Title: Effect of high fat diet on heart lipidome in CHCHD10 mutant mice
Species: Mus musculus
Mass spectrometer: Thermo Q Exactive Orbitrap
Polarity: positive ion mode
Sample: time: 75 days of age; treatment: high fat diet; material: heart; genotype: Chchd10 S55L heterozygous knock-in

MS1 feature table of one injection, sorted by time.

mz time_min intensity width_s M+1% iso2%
958.5046 14.91 2.5e5 14 - -
861.5449 14.93 1.4e6 12 - -
890.5201 14.93 5.9e5 13 - -
905.5078 14.93 4.8e5 12 67 -
961.6725 14.93 3.6e5 12 87 -
863.5529 14.93 3.3e5 13 - -
926.5234 14.93 3.1e5 9 - -
422.7604 14.93 2.8e5 8 - -
878.5717 14.95 3.3e6 13 53 -
601.5174 14.95 3.1e6 12 46 -
914.5303 14.95 1.9e6 15 35 -
806.6679 14.95 7.5e5 14 - -
806.6901 14.95 4.7e5 11 - -
888.5089 14.95 2.6e5 15 - -
899.4978 14.95 2.5e5 11 - -
1015.6342 14.95 1.9e5 11 - -
883.5281 14.97 2.3e6 13 54 -
837.5405 14.97 4.1e5 18 - -
862.5473 14.99 8.1e5 12 - -
887.5099 15.01 5.2e5 20 - -
841.5533 15.01 3.3e5 8 - -
389.3441 15.01 2.4e5 6 - -
752.5173 15.01 2.3e5 13 - -
939.5402 15.03 5.4e5 13 42 -
610.1821 15.03 2.1e5 27 - -
854.5636 15.05 3.3e6 12 49 -
764.5566 15.05 1.8e6 12 51 12
870.5375 15.05 8.1e5 12 51 -
647.5018 15.05 4.2e5 11 - -
754.5346 15.05 2.4e5 11 - -
629.2117 15.05 2.0e5 12 - -
778.5338 15.07 2.3e6 22 46 -
818.5654 15.07 2.0e6 18 57 18
818.5081 15.07 5.9e5 11 53 -
844.4388 15.07 2.3e5 9 - -
890.6393 15.07 2.3e5 12 62 -
872.4731 15.07 2.0e5 11 - -
712.4885 15.07 1.9e5 13 - -
826.4751 15.08 1.6e6 11 46 17
848.4564 15.08 4.1e5 12 36 -
